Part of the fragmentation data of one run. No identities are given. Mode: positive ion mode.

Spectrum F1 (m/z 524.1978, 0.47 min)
strong (>30%): 136.0762 165.0554 182.0818
medium (5-30%): 119.0499 123.0442 137.0778 147.0441 166.0578 180.0490 183.0851 184.0733
weak (<5%): 91.0533 138.0826 163.0631

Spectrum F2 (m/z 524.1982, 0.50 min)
strong (>30%): 136.0770 165.0542 182.0808 184.0735
medium (5-30%): 98.0611 121.0627 123.0437 127.0401 137.0824 142.9558 145.0549 147.0429 159.0424 174.0432 179.0242 180.0508 183.0441 183.0844 185.0763 185.9574 187.0134 203.0443 221.7430 225.0408 247.0483 262.0284 263.0688 272.9680 275.0104 278.0126 307.0732 312.9249 360.9538 365.1099 367.0855 367.1198

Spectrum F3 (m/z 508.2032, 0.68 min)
strong (>30%): 120.0810 166.0866
medium (5-30%): 85.0275 121.0838 127.0398 131.0487 145.0513 149.0607 167.0933 365.1085
weak (<5%): 107.8671 145.9802 168.0969 279.0383 321.0570

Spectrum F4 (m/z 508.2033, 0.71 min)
strong (>30%): 120.0811 166.0867
medium (5-30%): 79.0561 82.8783 103.0508 104.0552 114.9412 121.0806 149.0628 163.0581 167.0907 195.9967 218.9600 261.0250 270.0164 274.0227 279.0411 365.1035
weak (<5%): 129.0518 130.9797 132.0511 133.8503 148.0724 153.0850 163.0023 169.0493 176.8787 182.9227 207.9481 240.0556 279.9911 283.9766 306.0042 322.0517 366.1523 369.0221

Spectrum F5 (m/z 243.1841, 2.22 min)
strong (>30%): 102.0921
medium (5-30%): 81.0718 84.0823 103.0961 121.1035 123.1172 184.1695
weak (<5%): 53.0634 77.0420 79.0598 93.0693 94.0653 98.9944 116.9685 124.1193 125.1162 128.1046 129.1053 130.0851 149.9923 165.0623 173.9856 177.1250

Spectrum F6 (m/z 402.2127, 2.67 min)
strong (>30%): 145.0491 202.1076
medium (5-30%): 99.0465 123.1165 124.1219 146.0508 203.1090 228.1270 284.1813 331.9529 402.2141
weak (<5%): 79.0544 81.0786 82.0714 84.0826 101.0200 102.0886 103.0924 145.0261 158.9796 162.0720 186.8285 229.9547 249.9624 251.2116 268.9497 274.9452 286.1215 294.9612 307.9165 308.9603 310.1564 325.8373 326.8535 331.9042 340.9498

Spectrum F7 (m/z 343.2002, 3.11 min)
strong (>30%): 145.0506 202.1082
medium (5-30%): 101.0220 102.0910 115.0139 121.1043 123.1164 124.1220 127.0401 128.1099 146.0561 152.9599 177.9805 185.1343 186.9401 188.9348 190.0266 202.1391 203.1118 228.1283 230.0905 231.0353 246.0059 254.9021 258.9677 261.1379 274.9388 276.8539 284.8723 285.3052 288.9058 323.0198 323.2163 327.8393 331.2204 341.2438

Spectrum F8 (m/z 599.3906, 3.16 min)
strong (>30%): 102.0918 123.1172 184.1720 202.1111 216.1220 298.2026 324.2208 385.2699 599.3926
medium (5-30%): 84.0819 115.0693 116.0673 152.0834 166.1583 188.9648 228.1227 267.1696 278.1253 298.2517 304.8964 310.1721 312.1798 335.6523 341.6918 345.2506 352.8975 359.8849 372.9241 373.1199 394.8729 397.1871 416.2262 416.2586 457.7703 476.3105 563.3044

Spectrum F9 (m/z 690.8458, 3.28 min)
strong (>30%): 129.1013 157.1333 227.0662 319.1710 503.2376 503.7394 596.2742 681.8251
medium (5-30%): 84.0445 86.1122 158.0944 158.1375 185.1055 185.1297 186.1317 188.0607 216.0963 237.1626 242.1586 244.0903 302.1435 315.1382 339.2513 350.2103 435.6791 458.2217 481.2247 514.3051 515.3123 556.2944 596.7782 598.2592 633.2874 640.0189 681.3259 688.3093

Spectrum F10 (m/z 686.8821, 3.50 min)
strong (>30%): 110.0708 119.0816 183.1490 195.0777 211.1444 230.1140 252.1095 282.1830 365.2062 448.2284
medium (5-30%): 178.0513 186.0910 202.1204 205.1167 212.1010 231.1155 283.1845 298.1751 327.1650 334.1855 351.2072 365.7052 379.1698 405.2292 415.2530 463.2498 470.2786 478.2921 511.2846 513.7827 519.2654 572.8291 587.3625 615.3651 666.3593 684.3812

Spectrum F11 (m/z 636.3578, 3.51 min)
strong (>30%): 110.0715 169.1314 181.0958 183.1483 208.1085 252.1086 253.1176 294.1826 322.1756 363.2064 363.7063 379.1729 392.2292 393.2188 415.2539 420.2301 448.2294 519.2649 525.3063 560.3570 588.3384 589.3461
medium (5-30%): 167.0779 209.0918 224.1177 226.1143 259.1431 280.1694 308.1660 349.2046 420.7361 449.2279 468.7532 469.2599 489.2773 561.3599

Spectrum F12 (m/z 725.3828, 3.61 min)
strong (>30%): 229.1545
medium (5-30%): 84.0861 98.0628 114.0948 116.0713 118.0651 129.1016 153.1021 182.1385 183.1527 184.0766 197.1337 198.1257 199.1147 209.0853 213.0962 227.1016 230.1602 286.1378 287.2014 314.1299 315.1364 356.1079 364.1883 401.7711 431.2847 529.6406 531.8801 557.3134 572.8736 588.0125 627.8781 640.3823 683.7446 696.4074 715.7180

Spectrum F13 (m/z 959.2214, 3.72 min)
strong (>30%): 286.1769
medium (5-30%): 86.0971 143.1179 183.1505 184.1540 189.1250 211.1442 287.1804 385.2480 858.4022 858.9091
weak (<5%): 171.1132 212.1481 258.1084 288.1832 859.3995

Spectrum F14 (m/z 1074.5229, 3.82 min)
strong (>30%): 286.1771
medium (5-30%): 183.1501 184.1535 189.1242 211.1441 212.1516 287.1805 385.2476 979.4589 1049.1823
weak (<5%): 138.0573 187.1084 244.0973 288.1791 310.2228 774.9969 846.0344 852.0033 875.7587 896.4045 902.5200

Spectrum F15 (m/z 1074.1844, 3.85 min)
strong (>30%): 183.1492 286.1757
medium (5-30%): 55.9305 133.0580 147.0871 172.1884 184.1542 189.1229 197.1282 197.1477 211.1438 212.1549 232.1034 244.1008 269.1841 287.1788 288.1825 373.2305 385.2446 584.2820 710.8159 725.7026 737.3964 761.8048 813.7578 864.3768
weak (<5%): 92.0821 169.1294 186.1685 366.1425 531.7289 581.0432 711.3057 786.8058 831.8900 980.1426

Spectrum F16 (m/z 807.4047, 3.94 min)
strong (>30%): 159.1138 183.1493 211.1430 286.1765
medium (5-30%): 86.0960 114.0945 117.0674 120.0783 164.9167 189.1253 198.1514 203.0631 204.0768 211.1829 213.0880 242.0799 267.2346 274.0956 287.1749 302.1349 303.1461 356.0600 391.1293 417.2219 428.1663 471.1878 489.1857 592.2722 604.2864 615.8687 639.8355 647.2888 653.7174 685.2803 711.3337 775.8527

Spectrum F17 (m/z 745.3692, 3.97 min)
strong (>30%): 183.1487 211.1449 286.1765
medium (5-30%): 86.0977 143.0816 171.0756 175.0688 184.1779 187.1115 189.1260 199.0728 203.0689 203.1264 212.1450 212.1806 242.0779 257.0772 260.0887 270.1572 271.1480 284.1620 287.1797 301.1109 302.1750 310.1739 355.1938 366.1552 405.8604 435.0377 481.2076 482.0670 587.2994 591.7687 594.7463 694.2437 709.2580

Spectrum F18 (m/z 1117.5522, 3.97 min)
strong (>30%): 183.1481 286.1760
medium (5-30%): 86.0971 138.0627 184.1510 186.0820 189.1243 211.1465 255.1684 287.1807 372.8010 385.2438 401.2405 402.2457 430.1756 668.2700 692.2491 728.3997 774.3528 808.8810 809.8417 850.3914 850.9594 859.3834 868.4094 910.9252 915.9159 916.4364 916.9379 917.4291 925.4495 926.4445 974.4729 974.9727 975.4717 1117.5431

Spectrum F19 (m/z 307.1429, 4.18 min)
strong (>30%): 173.0469 191.0585 209.0700
medium (5-30%): 80.0580 81.0696 108.0429 110.9738 117.0673 125.0559 131.0005 131.0480 141.0700 142.0800 149.0134 151.1190 155.0369 156.0482 156.0780 162.0774 174.0509 174.8990 181.1180 190.0045 190.9675 192.1395 198.0981 208.2035 211.0701 215.0918 227.0789 231.0864 245.0992 265.1037 270.9353 287.0872 289.1353

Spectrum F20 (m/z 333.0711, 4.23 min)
strong (>30%): 333.0713
medium (5-30%): 90.9491 91.0591 105.0354 107.0847 117.0314 118.0889 124.1180 126.8884 141.0238 144.0998 149.0666 151.9227 153.0789 160.0655 171.1223 177.0607 177.0917 188.0685 203.1115 210.1030 213.9934 221.9790 228.1219 233.0876 239.0462 246.1674 246.9790 248.9667 273.0169 293.1649 294.0846 297.8738 330.8951 331.2424
weak (<5%): 123.0574

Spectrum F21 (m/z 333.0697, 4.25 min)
strong (>30%): 333.0676
medium (5-30%): 108.0466 133.0672 135.0535 144.0581 145.0116 147.0390 149.0635 155.0739 162.0572 171.1210 172.0479 191.0666 215.1418 222.9972 240.0135 245.1093 245.9378 250.0040 250.8785 285.2322 311.0757 331.2144

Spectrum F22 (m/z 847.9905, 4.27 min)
strong (>30%): 129.1046 169.1329 185.1667 213.1639 227.1780 300.1172 333.0652 520.7589 570.2950 570.8066 619.8182 676.3591 732.9119
medium (5-30%): 91.0566 136.0783 155.0918 201.1227 231.1720 251.1061 304.1793 313.1865 355.0527 399.2511 413.7427 428.2145 430.2185 449.2589 456.7224 492.2530 556.2852 556.7964 610.8126 620.3303 676.8708 725.8778 760.4268

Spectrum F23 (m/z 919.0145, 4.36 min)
strong (>30%): 110.0709 136.0755 169.1363 172.1098 183.1523 185.1278 200.1023 211.1393 243.1129 252.1098 280.1634 313.1929 314.1908 334.1961 365.2046 409.2469 414.2464 426.2277 438.7187 464.2205 539.3521 542.2640 862.4801
medium (5-30%): 86.0980 130.0683 141.0369 165.1080 171.0766 184.0510 197.1293 306.1620 457.2892 513.2505 578.2753 590.3169 729.4077

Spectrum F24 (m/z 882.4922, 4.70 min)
strong (>30%): 110.0709 129.1057 166.0883 197.1293 217.1341 226.1180 247.1139 248.1126
medium (5-30%): 57.0646 84.0807 133.0857 183.1496 198.1277 201.0870 227.1411 230.0847 230.1777 245.1275 310.2130 327.2353 337.1687 357.2218 439.2928 443.2218 453.2601 471.2477 485.2845 489.2236 507.2180 525.3291 622.3837 636.2899 641.2900 693.4110 779.4361 837.5042

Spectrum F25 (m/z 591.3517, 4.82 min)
strong (>30%): 278.1908
medium (5-30%): 117.0701 233.1341 279.1944
weak (<5%): 105.0694 191.0863 280.1967

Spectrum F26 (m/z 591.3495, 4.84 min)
strong (>30%): 233.1322 278.1910
medium (5-30%): 91.0513 117.0673 129.0780 141.0724 155.0891 173.1028 179.2316 191.0856 207.1122 210.9633 218.0963 228.9700 232.1210 234.1405 239.0836 266.0982 272.9645 278.0489 279.1974 281.7436 285.1811 287.2052 289.1522 306.8953 334.9349 347.0956 385.0358 427.2574 429.0961 430.1179 438.8480 463.8121 498.8568 555.8463

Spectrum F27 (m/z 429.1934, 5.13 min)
strong (>30%): 133.0665 134.0678
medium (5-30%): 101.0641 109.0686 111.0704 124.9495 151.1095 153.1051 169.0214 171.8344 172.8626 175.1123 193.9987 207.0697 233.1144 236.1333 246.9174 258.9712 259.0832 261.0065 261.1093 270.8966 273.1128 273.9643 297.1645 306.3633 312.9147 323.1487 326.9691 329.2123 350.9253 374.8811 385.2512 386.1764 387.2084 427.2542

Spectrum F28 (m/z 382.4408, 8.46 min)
strong (>30%): 382.4394
medium (5-30%): 116.9682 121.0645 131.1069 157.0179 172.0006 184.0754 185.0797 212.2410 214.2550 215.2518 231.1736 255.0568 259.2005 264.2559 287.8450 324.3193 332.4107 334.2398 338.3390 350.2502
weak (<5%): 76.9859 129.0552 157.1798 176.9895 184.8931 186.8987 201.0406 215.1555 217.0462 228.8974 274.9347 275.0270 297.9142 306.2508 347.1915

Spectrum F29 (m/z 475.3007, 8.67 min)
strong (>30%): 251.0464 307.1094 363.1733
medium (5-30%): 105.0677 114.0630 133.0905 135.0793 139.0401 150.9897 153.0731 159.0902 172.1081 175.0097 184.8949 205.0806 205.1689 213.0504 253.0553 269.0641 300.2805 300.9698 308.1138 313.0166 325.1168 325.1456 329.1761 347.1297 364.1758 375.1888 375.2274 393.3145 411.2064 416.2361 431.3190 473.3481 473.3783

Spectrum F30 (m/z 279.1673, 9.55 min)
strong (>30%): 149.0280
medium (5-30%): 91.0617 95.0889 97.0117 117.0774 121.0379 123.0517 144.9660 145.1001 147.0798 147.9756 150.0309 150.0698 158.0885 159.0899 167.0396 168.0457 172.0063 173.0640 179.0935 180.9792 186.1447 191.0935 193.9158 201.0558 201.0896 204.1030 205.1112 206.1031 207.1071 208.0981 218.1193 219.0678 223.1075 233.1401 233.1773

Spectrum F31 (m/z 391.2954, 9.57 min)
strong (>30%): 149.0289
medium (5-30%): 109.0673 111.0862 117.0731 121.0313 122.0196 123.0473 137.1357 139.0817 147.1208 148.9347 150.0305 151.0332 152.1223 158.9645 163.1522 172.1018 175.1200 185.8871 189.0525 191.1135 237.1432 251.1091 267.1874 282.1228 301.1545 303.2694 335.8154 348.2445 348.3484 351.0844 389.2184 389.2590 389.3178 389.3547 391.2916

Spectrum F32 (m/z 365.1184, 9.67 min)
strong (>30%): 365.1171
medium (5-30%): 84.0891 90.9786 105.0407 109.0698 123.0940 139.0754 143.1485 147.1214 149.0275 163.1604 167.1739 182.8943 183.1875 184.9865 185.0486 191.1884 213.1330 225.1141 234.1992 243.1262 261.2271 262.9649 278.1580 289.1522 305.0986 319.2066 320.1646 325.2281 327.2125 332.2526 333.3550 347.1092 347.1820 361.9780 363.1173

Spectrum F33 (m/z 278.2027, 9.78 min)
strong (>30%): 149.0304 203.0934
medium (5-30%): 87.0708 91.0609 92.9486 95.0862 108.0930 117.9667 129.0735 137.1281 149.0665 149.0992 155.0979 163.1441 164.1078 164.1587 167.0545 169.1111 172.1039 178.0941 179.1143 181.0938 191.0962 192.1016 192.1368 193.1116 196.0639 201.0581 204.1069 205.1130 218.1218 219.0639 234.2164 258.2946 259.1259 276.1615

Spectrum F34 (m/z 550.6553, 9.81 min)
strong (>30%): 550.6504
medium (5-30%): 101.0781 115.0847 132.9927 138.0769 151.1033 159.8924 171.1488 175.0824 177.0211 190.9067 195.0489 227.2034 240.9383 244.2263 244.9227 252.8915 257.0847 269.8863 295.3184 299.3645 311.3168 317.9830 325.1479 331.1651 346.8585 351.2632 365.1187 385.2040 416.2448 459.4791 473.3584 486.7686 494.1292 494.9470 548.4146

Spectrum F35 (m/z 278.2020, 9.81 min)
strong (>30%): 149.0297
medium (5-30%): 61.0802 87.0491 99.0637 105.0753 117.0765 121.0328 129.0721 131.0922 132.0590 135.0870 135.1217 146.0345 150.0345 155.0866 161.0997 167.0491 172.1124 177.1004 179.0884 184.9958 188.0664 192.0979 193.1134 201.0587 201.0860 202.0908 203.0893 205.1116 218.1274 219.0694 219.1252 233.1130 234.2069 238.2552 263.0892

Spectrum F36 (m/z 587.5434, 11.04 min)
strong (>30%): 587.5443
medium (5-30%): 95.0851 109.1025 131.9793 133.0837 145.1279 172.0986 176.9752 198.2252 199.1638 207.1047 211.0857 221.0814 262.2256 270.1582 270.2366 284.8059 293.1318 315.2013 322.9775 336.2650 355.0261 363.2911 365.0992 373.1704 376.9006 383.0149 482.7704 492.0521 504.4893 527.3431 537.0925 541.3438 545.2496 552.9540 585.3933

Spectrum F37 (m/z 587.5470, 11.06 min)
strong (>30%): 587.5446
medium (5-30%): 115.9592 123.0248 123.1175 127.1510 133.1145 137.0955 147.0765 158.9608 213.2284 219.0703 221.1169 240.0848 244.8452 251.1308 255.1315 257.1198 275.2067 311.1490 315.1838 326.2079 362.2160 385.3137 394.1983 433.3030 449.3799 462.2088 475.3784 496.4095 500.2834 511.3526 517.0682 530.4473 541.5002 553.3468 585.3721

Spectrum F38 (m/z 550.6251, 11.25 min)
strong (>30%): 550.6223
medium (5-30%): 107.9680 137.0657 148.0164 148.9805 149.0994 158.9689 173.0733 179.0659 184.8914 187.9079 203.1030 205.1222 226.2490 245.1044 256.9933 281.0156 299.1922 313.1696 315.1848 323.1646 337.2367 339.1961 343.2426 344.2413 368.9102 381.1979 385.1357 393.2019 401.3000 417.2240 435.2682 484.0485 489.3064 547.3472 548.5943

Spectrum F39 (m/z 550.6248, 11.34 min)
strong (>30%): 550.6265
medium (5-30%): 79.0473 82.9471 90.9772 161.0539 163.1114 175.0066 181.9481 182.0875 182.9577 190.9068 191.1815 193.0385 205.1085 214.8059 216.9247 235.1012 237.1141 243.0337 243.9364 245.0180 247.0478 255.0538 274.9316 277.0484 279.1866 298.3469 299.1853 306.1466 316.1889 345.1096 345.2047 374.2412 396.2559 489.9368 546.6793

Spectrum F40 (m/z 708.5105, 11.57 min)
strong (>30%): 495.2640 551.3261 552.3286 607.3885 608.3907 663.4493
medium (5-30%): 87.0480 107.9659 121.0664 123.0429 161.0938 161.1240 178.0963 205.1076 205.1335 231.0945 248.2043 291.2323 333.1351 423.4837 439.2013 440.1981 495.3282 496.2696 497.2673 551.2465 551.4155 553.3301 596.6698 605.3734 609.3940 612.3187 664.4534 665.4561 705.4922 706.4936

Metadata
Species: Homo sapiens
Mass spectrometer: maXis
Material: breast milk
Method: RPLC positive mode, maXis impact HD
Title: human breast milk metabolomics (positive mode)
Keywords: breast milk, prenatal, drugs
